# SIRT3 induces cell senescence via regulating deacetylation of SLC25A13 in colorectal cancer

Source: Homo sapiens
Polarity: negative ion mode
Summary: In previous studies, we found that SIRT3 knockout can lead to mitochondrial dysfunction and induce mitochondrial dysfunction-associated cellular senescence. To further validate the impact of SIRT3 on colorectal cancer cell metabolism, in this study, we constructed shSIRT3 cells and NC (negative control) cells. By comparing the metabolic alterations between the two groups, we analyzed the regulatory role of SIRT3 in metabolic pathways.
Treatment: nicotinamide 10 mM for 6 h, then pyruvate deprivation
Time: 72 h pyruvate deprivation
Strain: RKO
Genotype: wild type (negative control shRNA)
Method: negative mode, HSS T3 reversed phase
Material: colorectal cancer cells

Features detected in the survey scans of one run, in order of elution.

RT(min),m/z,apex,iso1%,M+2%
1.33,400.8940,1.3e5,-,-
1.34,221.9012,1.1e6,-,-
1.34,215.8671,8.4e5,-,-
1.34,293.8547,8.0e5,-,-
1.34,104.9520,6.5e5,-,-
1.34,310.9985,5.0e5,-,-
1.34,126.8791,4.8e5,-,-
1.34,217.8641,4.6e5,-,-
1.34,223.8982,3.7e5,-,-
1.34,318.8411,3.0e5,-,-
1.34,258.8860,2.9e5,-,-
1.34,260.8830,2.4e5,-,-
1.34,415.0243,2.4e5,-,-
1.34,261.8721,2.4e5,-,-
1.34,227.9354,2.3e5,-,-
1.34,177.9111,2.2e5,-,-
1.34,442.0015,1.9e5,-,-
1.34,206.9454,1.4e5,-,-
1.34,109.0389,1.4e5,-,-
1.34,85.0276,1.4e5,-,-
1.34,127.8717,1.3e5,-,-
1.36,257.8779,1.8e6,-,-
1.36,259.8749,1.1e6,-,-
1.36,209.8323,8.9e5,-,-
1.36,295.8514,8.6e5,-,-
1.36,308.9769,7.1e5,-,-
1.36,201.0001,6.8e5,-,-
1.36,224.9052,4.5e5,-,-
1.36,457.0484,4.1e5,-,-
1.36,222.9822,3.7e5,-,-
1.36,252.9624,3.1e5,-,-
1.36,332.9804,3.0e5,-,-
1.36,244.9902,2.8e5,-,-
1.36,326.0956,2.3e5,-,-
1.36,203.8428,1.8e5,-,-
1.36,319.9458,1.7e5,-,-
1.36,232.9308,1.5e5,-,-
1.36,172.0962,1.5e5,-,-
1.36,304.9905,1.5e5,-,-
1.36,127.0382,1.4e5,-,-
1.36,152.0335,1.3e5,-,-
1.36,83.0232,1.2e5,-,-
1.38,222.9088,1.8e6,-,-
1.38,217.9903,8.3e5,-,-
1.38,172.8662,5.8e5,-,-
1.38,456.0645,5.0e5,-,-
1.38,232.9378,4.6e5,-,-
1.38,420.0199,4.3e5,-,-
1.38,342.8674,4.1e5,-,-
1.38,197.9008,4.0e5,-,-
1.38,182.8950,3.9e5,-,-
1.38,297.8486,3.2e5,-,-
1.38,280.8675,3.2e5,-,-
1.38,186.9633,3.2e5,-,-
1.38,478.0463,2.9e5,-,-
1.38,136.9079,2.7e5,-,-
1.38,187.8720,2.7e5,-,-
1.38,462.0784,2.1e5,-,-
1.38,467.0689,2.1e5,-,-
1.38,241.8907,1.7e5,-,-
1.38,220.9134,1.7e5,-,-
1.38,268.9589,1.6e5,-,-
1.38,302.0997,1.4e5,-,-
1.39,339.9906,4.6e5,-,-
1.39,275.8229,4.3e5,-,-
1.39,479.0302,2.8e5,-,-
1.39,199.8979,1.5e5,-,-
1.41,180.8979,1.1e6,-,-
1.41,170.8690,8.0e5,-,-
1.41,235.9247,7.7e5,-,-
1.41,207.9296,6.8e5,-,-
1.41,118.9967,6.0e5,-,-
1.41,225.8959,5.7e5,-,-
1.41,380.0017,4.4e5,-,-
1.41,273.8260,4.0e5,-,-
1.41,262.0009,3.8e5,-,-
1.41,128.8761,3.8e5,-,-
1.41,136.9627,2.1e5,-,-
1.41,248.8860,1.9e5,-,-
1.41,390.0305,1.8e5,-,-
1.41,258.9147,1.8e5,-,-
1.41,379.0532,1.4e5,-,-
1.41,246.9767,1.4e5,-,-
1.41,299.9177,1.3e5,-,-
1.42,190.9268,1.2e6,-,-
1.42,429.0563,8.2e5,-,-
1.42,368.9977,4.5e5,-,-
1.42,257.0056,4.3e5,-,-
1.42,196.8929,3.3e5,-,-
1.42,251.9719,2.3e5,-,-
1.42,192.9272,1.9e5,-,-
1.42,112.9445,1.8e5,-,-
1.42,180.9714,1.7e5,-,-
1.42,192.9891,1.6e5,-,-
1.42,381.9988,1.2e5,-,-
1.44,269.0744,3.8e5,-,-
1.44,146.9368,3.1e5,-,-
1.44,193.0338,2.0e5,-,-
1.44,186.8545,1.3e5,-,-
1.44,345.0690,1.3e5,-,-
1.44,243.9435,1.2e5,-,-
1.46,116.9266,1.2e6,-,-
1.46,226.9770,6.8e5,-,-
1.46,116.0698,4.9e5,-,-
1.46,119.9451,4.0e5,-,-
1.46,125.8712,3.2e5,-,-
1.46,231.0220,3.0e5,-,-
1.46,214.0318,2.9e5,-,-
1.46,305.0191,2.7e5,-,-
1.46,126.0178,1.5e5,-,-
1.47,116.0334,1.6e6,-,-
1.47,211.8924,2.9e5,-,-
1.47,144.0284,2.8e5,-,-
1.47,274.1034,2.8e5,-,-
1.47,399.0445,2.5e5,-,-
1.47,124.8927,2.2e5,-,-
1.47,243.0973,2.2e5,-,-
1.47,181.9455,2.1e5,-,-
1.47,271.9174,1.9e5,-,-
1.47,127.8683,1.8e5,-,-
1.47,156.9737,1.7e5,-,-
1.47,121.9421,1.7e5,-,-
1.47,219.0496,1.6e5,-,-
1.47,306.0269,1.5e5,-,-
1.47,169.8977,1.4e5,-,-
1.49,157.8612,9.3e5,-,-
1.49,216.8925,5.7e5,-,-
1.49,245.0266,4.3e5,-,-
1.49,251.8617,4.2e5,-,-
1.49,214.9690,2.9e5,-,-
1.49,258.9955,2.4e5,-,-
1.49,99.0433,2.0e5,-,-
1.49,292.9122,1.6e5,-,-
1.49,215.1274,1.5e5,-,-
1.49,297.9386,1.4e5,-,-
1.49,161.8553,1.3e5,-,-
1.50,122.8922,1.3e6,-,-
1.50,258.0584,6.6e5,-,-
1.50,159.8582,6.2e5,-,-
1.50,180.9192,4.7e5,-,-
1.50,235.9404,4.5e5,-,-
1.50,166.0161,3.6e5,-,-
1.50,157.0488,2.5e5,-,-
1.50,336.9380,2.3e5,-,-
1.50,110.0228,1.8e5,-,-
1.50,122.0309,1.8e5,-,-
1.50,275.8882,1.7e5,-,-
1.50,245.9694,1.7e5,-,-
1.50,253.8588,1.6e5,-,-
1.50,337.0117,1.5e5,-,-
1.50,289.9250,1.4e5,-,-
1.52,88.9949,9.3e5,-,-
1.52,142.0491,9.0e5,-,-
1.52,239.9114,4.0e5,-,-
1.52,124.8893,3.8e5,-,-
1.52,217.8818,3.7e5,-,-
1.52,380.0138,3.3e5,-,-
1.52,141.9107,2.8e5,-,-
1.52,179.9221,1.9e5,-,-
1.52,246.9065,1.4e5,-,-
1.53,249.8647,3.8e5,-,-
1.53,182.9149,2.4e5,-,-
1.53,218.9808,2.2e5,-,-
1.53,90.0287,2.1e5,-,-
1.53,104.9261,2.0e5,-,-
1.53,112.0385,1.9e5,-,-
1.53,255.8210,1.9e5,-,-
1.55,180.9157,1.5e6,-,-
1.55,148.9782,1.4e6,-,-
1.55,214.8955,1.0e6,-,-
1.55,223.9166,9.0e5,-,-
1.55,269.0243,7.1e5,-,-
1.55,224.9978,4.1e5,-,-
1.55,346.9667,4.0e5,-,-
1.55,161.8739,3.8e5,-,-
1.55,240.9192,3.5e5,-,-
1.55,290.9329,3.2e5,-,-
1.55,192.0320,2.3e5,-,-
1.55,380.0483,1.7e5,-,-
1.56,96.8355,5.8e5,-,-
1.56,123.0069,5.7e5,-,-
1.56,200.9637,5.7e5,-,-
1.56,141.8662,3.7e5,-,-
1.56,176.9233,3.2e5,-,-
1.56,325.0426,3.0e5,-,-
1.56,224.9245,2.8e5,-,-
1.56,189.0323,2.8e5,-,-
1.56,437.9039,2.3e5,-,-
1.56,105.9340,2.2e5,-,-
1.56,162.9552,2.1e5,-,-
1.56,222.8285,2.0e5,-,-
1.56,257.8180,1.9e5,-,-
1.56,256.9354,1.9e5,-,-
1.58,116.9266,1.5e6,-,-
1.58,275.0873,8.1e5,-,-
1.58,268.9510,5.9e5,-,-
1.58,299.9536,3.5e5,-,-
1.58,112.0497,2.6e5,-,-
1.59,89.0185,1.0e6,-,-
1.59,174.0002,9.4e5,-,-
